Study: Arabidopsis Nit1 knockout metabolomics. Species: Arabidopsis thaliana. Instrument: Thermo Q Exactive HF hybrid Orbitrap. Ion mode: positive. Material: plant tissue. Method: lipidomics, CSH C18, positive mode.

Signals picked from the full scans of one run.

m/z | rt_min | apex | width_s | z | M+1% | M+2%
764.6359 | 7.23 | 7.3e5 | 3 | - | - | -
708.6507 | 7.23 | 1.1e6 | 4 | 1 | 39 | -
896.5630 | 7.23 | 7.1e5 | 3 | - | - | -
904.9488 | 7.23 | 6.3e5 | 3 | - | - | -
871.7320 | 7.25 | 1.2e6 | 4 | - | - | -
857.5519 | 7.25 | 1.0e6 | 5 | - | - | -
304.2109 | 7.25 | 9.4e5 | 5 | - | - | -
870.5666 | 7.26 | 1.0e6 | 5 | - | - | -
872.0491 | 7.26 | 9.2e5 | 4 | 1 | 35 | -
828.6926 | 7.28 | 4.1e6 | 2 | 1 | 53 | -
850.5975 | 7.28 | 3.3e6 | 2 | 1 | 63 | -
425.8015 | 7.28 | 2.9e6 | 4 | - | - | -
784.5481 | 7.28 | 2.1e6 | 2 | 1 | 42 | -
704.6170 | 7.28 | 2.0e6 | 4 | 1 | 43 | -
978.7527 | 7.28 | 1.8e6 | 2 | 1 | 37 | -
872.4473 | 7.28 | 1.7e6 | 6 | - | - | -
871.1016 | 7.28 | 1.5e6 | 4 | 3 | 186 | -
593.2769 | 7.28 | 1.5e6 | 2 | - | - | -
856.5498 | 7.28 | 1.4e6 | 4 | - | - | -
812.5580 | 7.28 | 1.3e6 | 5 | 1 | 52 | -
708.6502 | 7.28 | 1.2e6 | 2 | - | - | -
407.3673 | 7.28 | 9.9e5 | 1 | 1 | 15 | -
840.9913 | 7.28 | 9.9e5 | 3 | - | - | -
903.8977 | 7.28 | 9.8e5 | 5 | - | - | -
909.5275 | 7.28 | 9.7e5 | 5 | 1 | 79 | -
809.5529 | 7.28 | 8.9e5 | 3 | - | - | -
840.9529 | 7.28 | 8.4e5 | 5 | - | - | -
218.6421 | 7.28 | 6.6e5 | 5 | - | - | -
858.5563 | 7.28 | 6.4e5 | 3 | - | - | -
841.9068 | 7.28 | 5.5e5 | 5 | - | - | -
381.3155 | 7.31 | 6.3e5 | 3 | - | - | -
800.7277 | 7.31 | 8.7e5 | 6 | 1 | 64 | -
424.7941 | 7.31 | 5.1e5 | 3 | 2 | 45 | -
882.6442 | 7.32 | 3.2e6 | 3 | 1 | 66 | 19
620.5769 | 7.32 | 1.8e6 | 4 | 1 | 56 | -
816.7241 | 7.32 | 1.0e6 | 3 | 1 | 81 | -
302.1448 | 7.32 | 1.0e6 | 9 | - | - | -
840.6456 | 7.32 | 6.3e5 | 3 | 1 | 79 | -
732.6659 | 7.32 | 5.3e5 | 2 | 1 | 49 | -
747.6811 | 7.33 | 4.5e6 | 5 | 1 | 53 | -
426.3035 | 7.33 | 9.9e5 | 6 | - | - | -
805.6844 | 7.34 | 1.5e6 | 4 | 1 | 66 | 20
899.7394 | 7.34 | 7.2e5 | 6 | 1 | 42 | -
920.7172 | 7.35 | 8.2e5 | 3 | 1 | 60 | 10
229.1225 | 7.35 | 6.1e5 | 4 | - | - | -
475.4304 | 7.35 | 5.6e5 | 6 | - | - | -
214.1018 | 7.36 | 1.3e6 | 10 | - | - | -
721.5966 | 7.36 | 8.8e5 | 4 | 1 | 46 | 17
214.0743 | 7.36 | 5.2e5 | 8 | - | - | -
214.0803 | 7.36 | 1.2e6 | 5 | - | - | -
716.6406 | 7.38 | 5.4e5 | 4 | 1 | 40 | -
530.5280 | 7.38 | 5.4e5 | 3 | 1 | 32 | -
596.6544 | 7.38 | 5.2e5 | 3 | - | - | -
214.1056 | 7.39 | 5.5e5 | 4 | - | - | -
411.3627 | 7.39 | 5.1e5 | 3 | - | - | -
787.6012 | 7.40 | 5.1e6 | 7 | 1 | 55 | 17
859.6438 | 7.40 | 4.6e6 | 3 | 1 | 61 | 23
765.6173 | 7.40 | 2.4e6 | 3 | 1 | 60 | 22
608.5413 | 7.40 | 1.7e6 | 5 | 1 | 50 | -
814.6330 | 7.40 | 1.7e6 | 5 | 1 | 55 | -
595.6510 | 7.40 | 1.2e6 | 4 | - | - | -
898.7361 | 7.40 | 1.1e6 | 7 | - | - | -
798.6418 | 7.40 | 9.5e5 | 7 | - | - | -
901.5480 | 7.40 | 9.3e5 | 5 | 1 | 63 | -
627.5507 | 7.40 | 8.8e5 | 3 | 1 | 42 | -
810.6780 | 7.40 | 7.6e5 | 4 | - | - | -
436.3425 | 7.40 | 5.5e5 | 8 | - | - | -
842.7027 | 7.40 | 5.1e5 | 2 | - | - | -
819.6268 | 7.41 | 1.4e6 | 2 | 1 | 65 | -
209.0811 | 7.41 | 7.5e5 | 5 | - | - | -
909.5297 | 7.41 | 6.3e5 | 3 | 1 | 53 | -
247.1669 | 7.41 | 5.6e5 | 7 | - | - | -
397.3834 | 7.41 | 4.1e6 | 4 | 1 | 35 | -
859.2524 | 7.41 | 8.1e5 | 2 | 1 | 81 | 64
208.0568 | 7.41 | 6.6e5 | 4 | - | - | -
884.2534 | 7.41 | 5.6e5 | 2 | 1 | 78 | -
883.2519 | 7.41 | 5.4e5 | 3 | - | - | -
208.3068 | 7.41 | 5.2e5 | 3 | 2 | 32 | -
685.6653 | 7.41 | 5.1e5 | 3 | - | - | -
1072.7706 | 7.42 | 1.7e6 | 3 | 1 | 90 | 30
797.6446 | 7.42 | 7.7e5 | 3 | - | - | -
423.2744 | 7.42 | 6.0e5 | 2 | - | - | -
593.2766 | 7.42 | 5.7e5 | 4 | 1 | 33 | -
217.8964 | 7.43 | 2.0e6 | 5 | 2 | 16 | -
218.1403 | 7.43 | 2.0e6 | 5 | - | - | -
218.1471 | 7.43 | 1.4e6 | 5 | - | - | -
808.5497 | 7.43 | 3.9e6 | 5 | 1 | 53 | 18
409.3833 | 7.43 | 1.5e6 | 5 | 1 | 38 | -
313.2742 | 7.43 | 1.0e6 | 2 | - | - | -
463.4305 | 7.43 | 8.2e5 | 4 | - | - | -
395.3676 | 7.43 | 7.9e5 | 6 | - | - | -
285.2580 | 7.43 | 6.4e5 | 2 | - | - | -
217.8896 | 7.44 | 3.1e6 | 5 | 2 | 20 | -
341.3208 | 7.44 | 1.5e6 | 4 | 1 | 28 | -
217.1952 | 7.44 | 1.1e6 | 4 | - | - | -
162.1534 | 7.44 | 1.0e6 | 4 | - | - | -
189.1640 | 7.44 | 9.7e5 | 4 | - | - | -
273.2582 | 7.44 | 8.4e5 | 4 | - | - | -
162.3998 | 7.44 | 8.1e5 | 4 | - | - | -
597.5457 | 7.44 | 8.0e5 | 5 | - | - | -
205.1954 | 7.44 | 7.7e5 | 4 | - | - | -
191.1796 | 7.44 | 7.5e5 | 4 | - | - | -
341.3059 | 7.44 | 7.0e5 | 4 | - | - | -
754.6511 | 7.44 | 6.1e5 | 4 | - | - | -
203.1797 | 7.44 | 5.8e5 | 4 | - | - | -
325.2896 | 7.44 | 5.3e5 | 2 | - | - | -
271.2425 | 7.44 | 5.1e5 | 2 | - | - | -
313.2894 | 7.44 | 5.1e5 | 3 | - | - | -
162.4041 | 7.44 | 5.1e5 | 4 | - | - | -
162.1491 | 7.45 | 1.7e6 | 4 | - | - | -
149.1327 | 7.45 | 1.1e6 | 4 | - | - | -
674.6096 | 7.45 | 8.8e5 | 5 | - | - | -
657.5825 | 7.45 | 8.2e5 | 4 | 1 | 59 | -
531.4930 | 7.45 | 8.0e5 | 4 | 1 | 48 | -
404.7784 | 7.45 | 7.5e5 | 6 | 2 | 71 | -
675.6138 | 7.45 | 6.3e5 | 4 | - | - | -
163.1483 | 7.45 | 5.9e5 | 3 | - | - | -
327.3050 | 7.45 | 5.3e5 | 4 | - | - | -
598.5487 | 7.45 | 5.3e5 | 3 | - | - | -
231.2110 | 7.46 | 6.1e5 | 3 | - | - | -
477.4461 | 7.46 | 5.8e5 | 4 | - | - | -
304.2092 | 7.46 | 5.3e5 | 2 | - | - | -
748.6851 | 7.47 | 1.4e6 | 5 | 1 | 33 | -
648.6599 | 7.47 | 8.7e5 | 4 | - | - | -
653.5638 | 7.47 | 8.2e5 | 5 | - | - | -
259.2423 | 7.47 | 6.9e5 | 4 | - | - | -
160.0230 | 7.48 | 6.6e5 | 5 | - | - | -
1000.7588 | 7.48 | 5.3e5 | 3 | - | - | -
721.5967 | 7.49 | 3.6e6 | 4 | 1 | 45 | 14
716.6409 | 7.49 | 2.3e6 | 4 | 1 | 51 | 11
816.7243 | 7.49 | 1.3e6 | 4 | 1 | 66 | 17
789.6155 | 7.49 | 1.1e6 | 4 | 1 | 70 | 17
1026.7751 | 7.49 | 6.5e5 | 3 | 1 | 83 | -
870.6962 | 7.50 | 3.1e6 | 3 | 1 | 43 | -
1046.7732 | 7.50 | 1.9e6 | 3 | 1 | 61 | 23
788.6047 | 7.50 | 1.4e6 | 4 | - | - | -
763.6767 | 7.50 | 1.2e6 | 3 | 1 | 66 | -
798.7134 | 7.50 | 1.1e6 | 3 | 1 | 57 | -
640.5885 | 7.50 | 5.8e5 | 5 | 1 | 44 | -
575.5045 | 7.50 | 5.4e5 | 3 | 1 | 38 | -
1051.7286 | 7.51 | 2.5e6 | 4 | 1 | 62 | 22
131.1631 | 7.51 | 1.6e6 | 3 | - | - | -
678.5831 | 7.51 | 6.5e5 | 3 | 1 | 42 | -
830.6672 | 7.52 | 1.1e6 | 4 | 1 | 65 | 14
666.6050 | 7.52 | 9.1e5 | 4 | 1 | 41 | -
1007.7188 | 7.52 | 7.5e5 | 4 | 1 | 59 | 22
620.5773 | 7.53 | 5.2e6 | 4 | 1 | 46 | 11
692.6566 | 7.53 | 1.9e6 | 3 | 1 | 39 | 11
714.6384 | 7.53 | 9.2e5 | 4 | 1 | 44 | -
671.5597 | 7.53 | 5.7e5 | 3 | 1 | 41 | -
595.4728 | 7.53 | 5.5e5 | 4 | 1 | 45 | -
646.5932 | 7.54 | 1.7e6 | 5 | 1 | 59 | -
647.4599 | 7.54 | 7.6e5 | 4 | 1 | 53 | -
654.6404 | 7.54 | 6.6e5 | 4 | 1 | 45 | -
699.6452 | 7.55 | 7.1e5 | 3 | 1 | 48 | -
734.6814 | 7.55 | 6.9e5 | 4 | 1 | 47 | -
131.1625 | 7.56 | 1.9e6 | 24 | - | - | -
688.6228 | 7.56 | 4.9e6 | 4 | 1 | 45 | 10
680.5988 | 7.56 | 3.8e6 | 4 | 1 | 53 | -
739.6380 | 7.56 | 8.6e5 | 4 | 1 | 63 | 7
685.5543 | 7.56 | 6.4e5 | 4 | 1 | 42 | -
744.5939 | 7.58 | 8.5e5 | 4 | 1 | 61 | -
856.7255 | 7.58 | 8.3e5 | 3 | 1 | 52 | 19
878.7071 | 7.58 | 1.1e6 | 4 | 1 | 48 | 21
747.6819 | 7.60 | 2.0e6 | 4 | 1 | 53 | 21
706.6343 | 7.60 | 1.4e6 | 4 | 1 | 45 | -
413.2668 | 7.60 | 1.3e6 | 9 | 1 | 34 | -
805.6845 | 7.60 | 1.3e6 | 4 | 1 | 65 | 23
765.6910 | 7.60 | 7.4e5 | 11 | 1 | 52 | 18
684.6515 | 7.61 | 1.9e6 | 4 | 1 | 46 | -
1059.7485 | 7.61 | 9.1e5 | 4 | 1 | 80 | 28
425.8019 | 7.61 | 7.0e5 | 8 | - | - | -
780.6303 | 7.62 | 1.4e6 | 8 | 1 | 52 | -
682.6144 | 7.62 | 1.2e6 | 5 | 1 | 49 | 16
302.1449 | 7.62 | 1.0e6 | 10 | - | - | -
847.6439 | 7.63 | 2.1e6 | 5 | 1 | 62 | 20
214.0739 | 7.64 | 6.2e5 | 16 | - | - | -
666.6044 | 7.64 | 8.5e5 | 5 | 1 | 55 | -
413.8018 | 7.65 | 1.8e6 | 7 | 2 | 54 | -
214.1057 | 7.65 | 5.2e5 | 13 | - | - | -
214.1021 | 7.66 | 1.4e6 | 12 | - | - | -
822.6231 | 7.66 | 4.7e6 | 4 | 1 | 60 | 20
842.6881 | 7.66 | 4.6e6 | 4 | 1 | 65 | 18
861.0691 | 7.66 | 5.3e5 | 3 | 2 | 82 | -
1046.7873 | 7.67 | 1.5e6 | 6 | 1 | 77 | 28
826.5969 | 7.67 | 1.5e6 | 5 | 1 | 49 | -
425.3783 | 7.67 | 9.6e5 | 4 | 1 | 35 | -
383.3676 | 7.67 | 8.7e5 | 3 | 1 | 30 | -
670.6145 | 7.67 | 8.0e5 | 3 | 1 | 41 | -
209.0810 | 7.67 | 8.0e5 | 2 | - | - | -
716.6414 | 7.67 | 7.5e5 | 3 | 1 | 47 | -
549.4885 | 7.67 | 6.0e5 | 3 | - | - | -
653.5877 | 7.67 | 6.0e5 | 3 | 1 | 46 | -
192.1631 | 7.68 | 3.0e6 | 4 | 2 | 16 | -
854.6897 | 7.68 | 2.9e6 | 3 | 1 | 55 | 14
236.1679 | 7.68 | 2.4e6 | 41 | 1 | 11 | -
192.1688 | 7.68 | 2.0e6 | 4 | 2 | 14 | -
789.5942 | 7.68 | 1.9e6 | 5 | 1 | 72 | 23
859.6438 | 7.68 | 1.8e6 | 2 | 1 | 70 | -
192.4139 | 7.68 | 1.7e6 | 4 | - | - | -
191.1069 | 7.68 | 1.1e6 | 3 | - | - | -
192.4195 | 7.68 | 1.1e6 | 4 | - | - | -
750.6306 | 7.68 | 1.1e6 | 5 | - | - | -
749.6229 | 7.68 | 1.0e6 | 6 | - | - | -
191.0705 | 7.68 | 9.7e5 | 2 | - | - | -
1000.7587 | 7.68 | 8.1e5 | 2 | 1 | 56 | -
737.6215 | 7.68 | 8.0e5 | 4 | 1 | 53 | -
533.4372 | 7.68 | 7.4e5 | 3 | 1 | 18 | -
397.3834 | 7.68 | 7.3e5 | 4 | - | - | -
550.4179 | 7.68 | 7.1e5 | 4 | - | - | -
669.5610 | 7.68 | 6.3e5 | 4 | 1 | 45 | -
773.2759 | 7.68 | 6.1e5 | 4 | - | - | -
808.5506 | 7.68 | 6.0e5 | 3 | 1 | 52 | -
423.3264 | 7.68 | 6.0e5 | 2 | - | - | -
1072.7985 | 7.68 | 5.5e5 | 4 | 1 | 51 | -
899.6066 | 7.68 | 5.3e5 | 4 | 1 | 61 | -
329.3207 | 7.68 | 5.1e5 | 4 | - | - | -
491.3890 | 7.68 | 5.0e5 | 3 | - | - | -
766.6523 | 7.69 | 2.2e6 | 4 | - | - | -
795.6766 | 7.69 | 7.5e5 | 4 | 1 | 59 | -
772.2731 | 7.69 | 7.0e5 | 3 | - | - | -
392.7784 | 7.69 | 6.3e5 | 4 | 2 | 51 | -
601.4980 | 7.69 | 6.0e5 | 4 | 1 | 51 | -
177.1640 | 7.70 | 6.6e5 | 5 | - | - | -
886.7355 | 7.71 | 3.9e6 | 3 | 1 | 60 | 15
908.7174 | 7.71 | 3.7e6 | 4 | 1 | 66 | 13
522.5615 | 7.71 | 2.6e6 | 4 | 1 | 40 | -
816.7234 | 7.71 | 1.9e6 | 3 | 1 | 57 | 18
767.6564 | 7.71 | 1.2e6 | 5 | - | - | -
546.5262 | 7.71 | 1.2e6 | 4 | 1 | 53 | -
769.4891 | 7.71 | 1.1e6 | 4 | - | - | -
407.3677 | 7.71 | 8.5e5 | 7 | - | - | -
783.6470 | 7.71 | 6.3e5 | 4 | - | - | -
273.2581 | 7.71 | 5.9e5 | 4 | - | - | -
772.6142 | 7.72 | 8.0e5 | 5 | - | - | -
751.7128 | 7.72 | 5.8e5 | 3 | - | - | -
448.8409 | 7.72 | 1.1e6 | 3 | 2 | 78 | -
892.2437 | 7.72 | 7.7e5 | 3 | 1 | 89 | 82
882.0285 | 7.72 | 7.3e5 | 3 | 2 | 111 | -
896.6737 | 7.72 | 7.0e5 | 4 | 1 | 46 | -
162.1491 | 7.73 | 1.2e6 | 4 | - | - | -
162.1534 | 7.73 | 7.5e5 | 4 | - | - | -
162.3999 | 7.73 | 6.4e5 | 4 | - | - | -
669.5376 | 7.73 | 6.3e5 | 4 | 1 | 67 | -
630.5983 | 7.74 | 5.1e6 | 4 | 1 | 49 | 9
653.5642 | 7.74 | 4.1e6 | 3 | 1 | 53 | 12
531.4935 | 7.74 | 5.2e5 | 3 | 1 | 28 | -
216.0949 | 7.75 | 1.1e6 | 55 | - | - | -
214.0742 | 7.76 | 6.6e5 | 6 | - | - | -
633.5443 | 7.77 | 6.9e5 | 4 | 1 | 45 | -
646.5934 | 7.78 | 1.6e6 | 5 | 1 | 62 | -
800.7294 | 7.79 | 1.9e6 | 4 | 1 | 59 | 20
805.6845 | 7.79 | 1.2e6 | 4 | 1 | 59 | 21
782.7185 | 7.79 | 6.1e5 | 4 | - | - | -
784.5500 | 7.79 | 4.7e6 | 5 | 1 | 52 | 14
324.2173 | 7.79 | 1.7e6 | 19 | - | - | -
413.2668 | 7.79 | 1.6e6 | 6 | 1 | 25 | -
392.7785 | 7.79 | 1.4e6 | 5 | 2 | 37 | -
395.3678 | 7.79 | 1.3e6 | 6 | 1 | 35 | -
789.6174 | 7.79 | 8.8e5 | 3 | 1 | 53 | 22
722.6463 | 7.79 | 8.7e5 | 3 | 1 | 50 | 14
821.6278 | 7.79 | 8.1e5 | 3 | - | - | -
1164.8397 | 7.79 | 7.4e5 | 3 | 1 | 60 | 23
816.6726 | 7.79 | 6.9e5 | 3 | 1 | 46 | -
785.6642 | 7.79 | 6.6e5 | 4 | 1 | 59 | -
700.6043 | 7.79 | 5.9e5 | 2 | 1 | 58 | -
1186.8220 | 7.79 | 5.1e5 | 3 | 1 | 55 | -
835.6436 | 7.80 | 2.1e6 | 4 | 1 | 67 | -
830.6885 | 7.82 | 2.4e6 | 5 | 1 | 55 | 21
775.6798 | 7.84 | 1.1e6 | 3 | 1 | 52 | 15
279.1528 | 7.84 | 7.2e5 | 10 | - | - | -
694.6722 | 7.84 | 7.2e5 | 4 | 1 | 45 | -
770.7243 | 7.85 | 5.7e5 | 5 | 1 | 65 | -
159.0305 | 7.86 | 9.5e5 | 29 | - | - | -
397.3834 | 7.88 | 3.6e6 | 4 | 1 | 33 | 5
813.6227 | 7.88 | 2.6e6 | 4 | 1 | 62 | 20
690.6386 | 7.88 | 2.0e6 | 5 | 1 | 49 | 12
782.6457 | 7.88 | 1.7e6 | 5 | 1 | 55 | -
632.5986 | 7.88 | 9.8e5 | 4 | 1 | 46 | 14
685.6654 | 7.88 | 6.4e5 | 3 | 1 | 56 | -
1002.7745 | 7.88 | 6.1e5 | 4 | 1 | 71 | 29
680.6565 | 7.88 | 2.1e6 | 3 | 1 | 49 | 11
597.4887 | 7.88 | 1.3e6 | 3 | 1 | 46 | -
551.5557 | 7.88 | 1.2e6 | 3 | 1 | 43 | 12
854.6650 | 7.88 | 1.1e6 | 3 | 1 | 58 | -
715.6400 | 7.88 | 9.2e5 | 5 | 1 | 49 | -
1033.8437 | 7.88 | 6.4e5 | 4 | 1 | 41 | -
586.5931 | 7.89 | 1.8e6 | 3 | 1 | 55 | 5
409.3835 | 7.89 | 8.2e5 | 4 | - | - | -
595.4731 | 7.90 | 1.4e6 | 3 | 1 | 45 | -
747.6084 | 7.90 | 1.2e6 | 4 | 1 | 51 | -
702.6384 | 7.90 | 5.5e5 | 3 | 1 | 49 | -
710.6668 | 7.91 | 2.6e6 | 5 | 1 | 45 | 9
896.6743 | 7.91 | 8.7e5 | 4 | 1 | 52 | -
1032.8417 | 7.91 | 7.9e5 | 6 | - | - | -
750.6274 | 7.91 | 6.4e5 | 8 | 1 | 36 | -
784.6615 | 7.91 | 2.5e6 | 4 | 1 | 56 | 21
150.0269 | 7.92 | 2.7e6 | 15 | - | - | -
957.2725 | 7.94 | 1.5e6 | 4 | - | - | -
789.6174 | 7.94 | 1.3e6 | 4 | 1 | 57 | 17
732.6481 | 7.94 | 1.2e6 | 4 | 1 | 43 | -
907.3455 | 7.94 | 9.3e5 | 3 | - | - | -
227.3106 | 7.94 | 6.3e5 | 4 | - | - | -
891.2388 | 7.94 | 5.0e5 | 3 | 1 | 77 | 71
163.1331 | 7.94 | 1.9e6 | 26 | - | - | -
958.2713 | 7.94 | 1.5e6 | 4 | 1 | 86 | 55
226.5610 | 7.94 | 1.3e6 | 4 | - | - | -
934.2708 | 7.94 | 1.3e6 | 4 | 1 | 85 | 45
933.2729 | 7.94 | 1.2e6 | 4 | - | - | -
226.8111 | 7.94 | 1.2e6 | 4 | - | - | -
227.0606 | 7.94 | 1.1e6 | 4 | 2 | 25 | -
749.6239 | 7.94 | 1.0e6 | 7 | - | - | -
226.5683 | 7.94 | 8.7e5 | 4 | - | - | -
226.8184 | 7.94 | 7.6e5 | 4 | 2 | 48 | -
227.0679 | 7.94 | 6.8e5 | 4 | - | - | -
908.1532 | 7.94 | 6.3e5 | 3 | - | - | -
815.7444 | 7.95 | 6.8e5 | 7 | - | - | -
650.6246 | 7.96 | 6.9e5 | 4 | - | - | -
747.6828 | 7.97 | 6.6e5 | 4 | 1 | 62 | -
214.0742 | 7.97 | 6.0e5 | 16 | - | - | -
413.2668 | 7.98 | 1.7e6 | 7 | 1 | 34 | -
1035.7489 | 7.98 | 1.4e6 | 4 | 1 | 64 | -
805.6839 | 7.98 | 6.2e5 | 5 | - | - | -
739.6015 | 7.98 | 5.9e5 | 2 | 1 | 33 | -
873.7474 | 7.98 | 5.1e5 | 5 | 1 | 63 | -
636.5726 | 8.00 | 1.3e6 | 4 | 1 | 47 | 11
842.6650 | 8.00 | 7.2e5 | 4 | 1 | 59 | -
1030.7937 | 8.00 | 6.7e5 | 4 | 1 | 57 | -
878.5202 | 8.01 | 6.6e5 | 3 | 2 | 126 | -
1061.7653 | 8.01 | 5.1e5 | 3 | 1 | 88 | 32
900.7513 | 8.02 | 2.5e6 | 5 | 1 | 60 | 16
922.7332 | 8.02 | 2.5e6 | 3 | 1 | 57 | 20
558.5596 | 8.02 | 5.7e5 | 3 | - | - | -
626.5520 | 8.02 | 5.1e5 | 4 | 1 | 60 | -
623.6823 | 8.03 | 1.5e6 | 4 | 1 | 43 | 14
862.6935 | 8.04 | 2.1e6 | 4 | 1 | 54 | 18
867.6485 | 8.04 | 6.8e5 | 4 | 1 | 48 | -
1053.7589 | 8.04 | 6.2e5 | 6 | 1 | 58 | -
765.6913 | 8.04 | 5.6e5 | 7 | 1 | 60 | -
784.6615 | 8.05 | 1.9e6 | 4 | 1 | 57 | 19
1022.7883 | 8.06 | 2.2e6 | 3 | 1 | 78 | 28
670.6365 | 8.06 | 1.7e6 | 4 | 1 | 49 | -
1048.8037 | 8.06 | 1.5e6 | 5 | 1 | 71 | 27
669.6157 | 8.06 | 9.0e5 | 4 | - | - | -
1027.7435 | 8.06 | 8.2e5 | 4 | 1 | 63 | 20
715.5471 | 8.06 | 8.1e5 | 5 | - | - | -
664.5366 | 8.06 | 8.0e5 | 4 | 1 | 30 | -
884.7347 | 8.06 | 5.1e5 | 5 | 1 | 66 | -
625.5776 | 8.07 | 3.8e6 | 4 | 1 | 42 | 10
819.6912 | 8.07 | 3.1e6 | 4 | 1 | 35 | 8
819.6270 | 8.07 | 2.5e6 | 5 | 1 | 65 | 20
160.6480 | 8.07 | 8.9e5 | 4 | - | - | -
910.7513 | 8.07 | 7.3e5 | 4 | 1 | 74 | 31
883.0374 | 8.07 | 6.2e5 | 4 | 2 | 139 | -
160.6522 | 8.07 | 5.9e5 | 4 | - | - | -
397.3472 | 8.07 | 5.7e5 | 4 | - | - | -
151.8888 | 8.07 | 5.7e5 | 4 | - | - | -
197.0811 | 8.07 | 5.6e5 | 4 | - | - | -
702.6403 | 8.07 | 5.6e5 | 4 | 1 | 53 | -
384.3711 | 8.08 | 9.2e5 | 4 | - | - | -
171.1494 | 8.08 | 5.5e5 | 66 | - | - | -
129.1024 | 8.08 | 5.3e5 | 49 | - | - | -
817.6818 | 8.09 | 1.1e6 | 4 | - | - | -
610.5765 | 8.09 | 8.5e5 | 4 | - | - | -
649.5661 | 8.10 | 3.0e6 | 5 | 1 | 19 | -
383.3678 | 8.10 | 2.8e6 | 4 | - | - | -
663.5337 | 8.10 | 1.6e6 | 4 | - | - | -
898.7275 | 8.10 | 5.4e5 | 2 | 1 | 55 | -
401.2902 | 8.10 | 5.3e5 | 4 | - | - | -
830.6889 | 8.10 | 3.9e6 | 3 | 1 | 60 | 16
163.1331 | 8.10 | 1.7e6 | 6 | - | - | -
823.6436 | 8.10 | 1.4e6 | 5 | 1 | 61 | -
844.7039 | 8.10 | 1.4e6 | 3 | 1 | 53 | 16
395.3678 | 8.10 | 1.3e6 | 3 | 1 | 30 | -
760.6618 | 8.10 | 1.0e6 | 3 | 1 | 52 | -
423.3991 | 8.10 | 8.2e5 | 4 | 1 | 27 | -
694.6358 | 8.10 | 6.7e5 | 3 | 1 | 36 | -
705.5188 | 8.10 | 5.4e5 | 3 | 1 | 43 | -
835.6438 | 8.11 | 1.1e6 | 4 | 1 | 65 | -
749.6244 | 8.11 | 9.7e5 | 5 | - | - | -
765.6185 | 8.11 | 7.2e5 | 5 | 1 | 47 | 11
856.7046 | 8.11 | 5.2e5 | 4 | 1 | 72 | -
131.1626 | 8.15 | 2.1e6 | 23 | - | - | -
750.6274 | 8.15 | 6.3e5 | 6 | - | - | -
708.6304 | 8.15 | 2.0e6 | 3 | 1 | 49 | -
730.6507 | 8.15 | 1.3e6 | 9 | 1 | 54 | 13
191.0707 | 8.15 | 8.4e5 | 3 | - | - | -
849.6593 | 8.15 | 5.4e5 | 5 | 1 | 49 | -
413.2668 | 8.16 | 1.7e6 | 5 | 1 | 30 | -
209.0811 | 8.16 | 1.0e6 | 5 | - | - | -
159.0113 | 8.16 | 9.1e5 | 28 | - | - | -
226.9516 | 8.18 | 5.4e5 | 6 | - | - | -
951.7274 | 8.19 | 7.0e5 | 4 | 1 | 63 | -
682.6724 | 8.19 | 5.3e5 | 4 | 1 | 54 | -
722.6300 | 8.20 | 7.9e5 | 3 | - | - | -
425.3784 | 8.20 | 6.9e5 | 4 | - | - | -
710.6460 | 8.21 | 1.4e6 | 4 | 1 | 59 | -
966.2637 | 8.22 | 6.9e5 | 3 | 1 | 95 | 96
281.1654 | 8.23 | 9.2e5 | 61 | - | - | -
598.4919 | 8.23 | 1.6e6 | 4 | - | - | -
